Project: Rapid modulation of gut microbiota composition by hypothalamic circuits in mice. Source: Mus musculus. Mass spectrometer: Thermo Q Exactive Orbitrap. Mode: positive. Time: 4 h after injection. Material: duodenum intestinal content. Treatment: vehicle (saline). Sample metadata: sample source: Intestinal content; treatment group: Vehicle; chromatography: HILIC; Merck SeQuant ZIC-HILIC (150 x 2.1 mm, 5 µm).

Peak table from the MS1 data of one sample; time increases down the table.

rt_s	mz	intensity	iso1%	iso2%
1017	276.191	1.8e5	-	-
1017	232.165	1.8e5	-	-
1017	148.110	1.5e5	-	-
1017	247.037	1.4e5	-	-
1017	152.022	1.4e5	-	-
1017	315.201	1.0e5	-	-
1017	114.056	9.9e4	-	-
1017	260.171	9.9e4	-	-
1017	154.124	8.2e4	-	-
1017	342.177	8.1e4	-	-
1017	242.150	5.6e4	-	-
1017	172.108	5.0e4	-	-
1017	160.108	4.1e4	-	-
1017	172.097	3.0e4	-	-
1017	192.108	2.8e4	-	-
1023	185.128	1.2e6	23	-
1023	121.084	7.5e4	-	-
1023	217.155	6.8e4	-	-
1023	210.112	6.3e4	-	-
1023	268.163	6.1e4	-	-
1023	165.102	5.4e4	-	-
1023	426.321	4.2e4	-	-
1023	267.172	3.5e4	-	-
1023	239.149	3.4e4	-	-
1023	224.128	3.2e4	-	-
1026	118.066	1.3e6	-	-
1026	125.071	9.0e5	-	-
1026	246.181	8.4e5	12	-
1026	128.071	6.5e5	7	-
1026	369.249	5.3e5	20	-
1026	121.065	5.1e5	-	-
1026	102.055	5.0e5	-	-
1026	177.102	4.4e5	-	-
1026	61.029	4.0e5	-	-
1026	160.076	3.2e5	-	-
1026	149.074	1.6e5	-	-
1026	173.128	1.3e5	-	-
1026	136.076	1.2e5	-	-
1026	215.139	1.2e5	-	-
1026	196.097	1.1e5	-	-
1026	123.100	7.8e4	-	-
1026	105.070	7.2e4	-	-
1026	222.149	7.1e4	-	-
1026	181.072	6.8e4	-	-
1026	152.059	6.6e4	-	-
1026	506.301	6.5e4	-	-
1026	115.073	5.1e4	-	-
1026	170.117	4.8e4	-	-
1026	156.102	4.7e4	-	-
1026	138.043	4.6e4	-	-
1026	264.120	4.4e4	-	-
1026	199.108	4.4e4	-	-
1026	186.087	4.2e4	-	-
1026	192.077	4.0e4	-	-
1026	93.065	4.0e4	-	-
1026	168.065	3.6e4	-	-
1026	216.196	3.5e4	-	-
1026	182.030	3.3e4	-	-
1026	63.064	3.3e4	-	-
1030	205.155	2.2e5	-	-
1030	123.594	1.6e5	-	-
1030	241.129	1.4e5	-	-
1033	257.124	9.2e5	-	-
1033	279.106	2.1e5	-	-
1033	329.193	1.0e5	-	-
1036	260.197	3.6e5	-	-
1036	345.213	1.1e5	-	-
1036	597.853	4.8e4	-	-
1036	90.094	4.4e4	-	-
1036	187.144	3.0e4	-	-
1036	283.103	2.9e4	-	-
1039	133.097	1.6e6	4	-
1039	150.058	1.4e6	-	-
1039	244.165	1.4e5	-	-
1039	164.074	3.8e4	-	-
1039	148.080	3.3e4	-	-
1039	164.921	3.0e4	-	-
1039	116.067	2.9e4	-	-
1042	317.193	1.6e5	-	-
1046	338.182	2.5e5	-	-
1046	145.097	3.9e4	-	-
1049	74.096	1.8e6	-	-
1049	142.939	6.2e4	-	-
1049	164.092	3.2e4	-	-
1049	150.128	3.1e4	-	-
1049	186.076	3.0e4	-	-
1049	409.314	2.8e4	-	-
1052	150.058	1.1e6	-	-
1052	104.071	1.1e6	-	-
1052	428.784	8.6e4	-	-
1055	284.135	4.5e5	-	-
1055	310.176	1.1e5	-	-
1055	306.117	8.7e4	-	-
1055	114.055	8.6e4	-	-
1055	114.076	3.7e4	-	-
1055	278.128	3.5e4	-	-
1055	130.097	3.3e4	-	-
1055	168.065	3.1e4	-	-
1058	288.228	5.4e5	14	-
1058	243.109	3.9e5	-	-
